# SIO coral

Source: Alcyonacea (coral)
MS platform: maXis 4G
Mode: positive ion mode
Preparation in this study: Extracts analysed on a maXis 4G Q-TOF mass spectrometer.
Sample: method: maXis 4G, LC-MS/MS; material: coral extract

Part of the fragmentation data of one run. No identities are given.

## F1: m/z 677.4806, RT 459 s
mz	I [%]
657.5162	5
673.5247	4
674.5280	5
677.4796	100

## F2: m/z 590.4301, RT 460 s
mz	I [%]
109.1012	6
173.1245	7
411.3604	23
412.3617	15
430.3909	8
554.3544	6
590.4307	100

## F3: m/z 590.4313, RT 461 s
mz	I [%]
145.0984	8
393.3495	7
411.3666	35
412.3593	17
590.4302	100

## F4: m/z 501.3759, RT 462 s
mz	I [%]
150.0547	6
388.4727	5
483.2542	6
501.3734	100

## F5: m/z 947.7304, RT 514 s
mz	I [%]
446.3697	3
485.3590	100
486.3615	50
487.3636	12
488.3660	3
947.7303	11

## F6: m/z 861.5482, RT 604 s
mz	I [%]
163.1109	16
219.1701	24
415.1750	52
471.2375	49
527.2986	100
528.2968	29
619.2937	20
693.3624	30
749.4238	19
750.4265	19

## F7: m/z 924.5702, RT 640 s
mz	I [%]
537.2254	54
538.2265	32
539.2324	10
613.2427	35
614.2474	26
645.2685	38
646.2699	15
922.0079	100
923.0129	30
924.5698	22

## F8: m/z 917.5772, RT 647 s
mz	I [%]
552.2753	28
565.2412	65
566.2439	21
579.2597	88
580.2657	57
581.2667	23
639.2797	65
640.2833	41
749.5184	29
917.5800	100

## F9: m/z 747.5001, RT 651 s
mz	I [%]
205.0870	20
215.0710	17
233.0797	18
251.0889	43
269.0996	40
495.2935	16
687.4809	19
744.5376	39
745.5367	20
747.5018	100

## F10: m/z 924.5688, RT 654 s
mz	I [%]
537.2263	100
538.2285	40
581.2132	14
613.2404	39
614.2421	28
645.2692	65
646.2667	28
922.0084	57
923.0132	18
924.5671	29

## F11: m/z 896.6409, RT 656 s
mz	I [%]
145.0852	12
203.1239	23
559.2338	19
563.2588	17
591.2574	100
622.2762	16
623.2870	44
841.5612	15
869.5578	20
896.6317	11

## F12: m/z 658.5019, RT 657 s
mz	I [%]
161.0582	23
179.0706	26
207.0652	30
225.0748	100
243.0879	22
355.2118	54
467.3363	44
489.3169	28
656.4788	39
658.4995	49

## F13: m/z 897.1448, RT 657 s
mz	I [%]
145.0857	8
175.1298	7
203.1288	16
559.2368	8
563.2670	13
591.2601	100
622.2779	22
623.2845	36
624.2906	10
869.5584	11

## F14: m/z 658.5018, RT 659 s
mz	I [%]
161.0592	34
179.0696	32
197.0791	19
207.0631	37
225.0741	100
243.0868	23
467.3329	23
489.3153	21
601.4416	19
658.5048	49

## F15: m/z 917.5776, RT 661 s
mz	I [%]
503.2422	18
552.2723	25
565.2417	38
566.2437	17
579.2582	68
580.2629	42
607.2512	39
639.2802	54
640.2840	20
917.5776	100

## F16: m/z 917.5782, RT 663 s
mz	I [%]
503.2430	20
521.2528	18
552.2712	26
565.2425	36
579.2585	66
580.2629	40
607.2545	41
639.2796	51
640.2819	23
917.5772	100

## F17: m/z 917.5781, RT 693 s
mz	I [%]
503.2429	24
521.2546	22
552.2737	35
565.2432	41
579.2603	84
580.2639	30
607.2531	44
639.2794	58
640.2858	20
917.5790	100

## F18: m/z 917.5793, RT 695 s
mz	I [%]
503.2439	26
552.2701	54
565.2427	61
566.2435	24
579.2587	98
580.2673	44
607.2538	47
639.2817	97
640.2824	24
917.5818	100

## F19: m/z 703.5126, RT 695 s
mz	I [%]
254.0710	4
286.1454	4
405.1296	5
461.2593	4
479.2596	14
480.2663	5
553.4039	4
591.3876	27
592.3930	10
703.5128	100

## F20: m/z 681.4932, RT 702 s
mz	I [%]
233.1716	14
475.2888	12
495.2639	56
496.2679	28
551.3285	60
552.3295	26
607.3895	21
608.3964	15
663.4501	100
664.4565	35

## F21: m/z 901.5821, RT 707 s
mz	I [%]
531.2356	31
559.2350	38
563.2640	41
590.2490	15
591.2593	100
592.2615	43
622.2740	18
623.2800	39
624.2880	28
901.5872	56

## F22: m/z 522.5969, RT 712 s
mz	I [%]
270.3194	8
522.5961	100

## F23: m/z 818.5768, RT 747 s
mz	I [%]
534.2601	28
535.2599	63
536.2070	9
536.2693	48
537.2734	35
538.2648	11
814.5703	100
815.4948	12
815.5728	69
816.5779	16
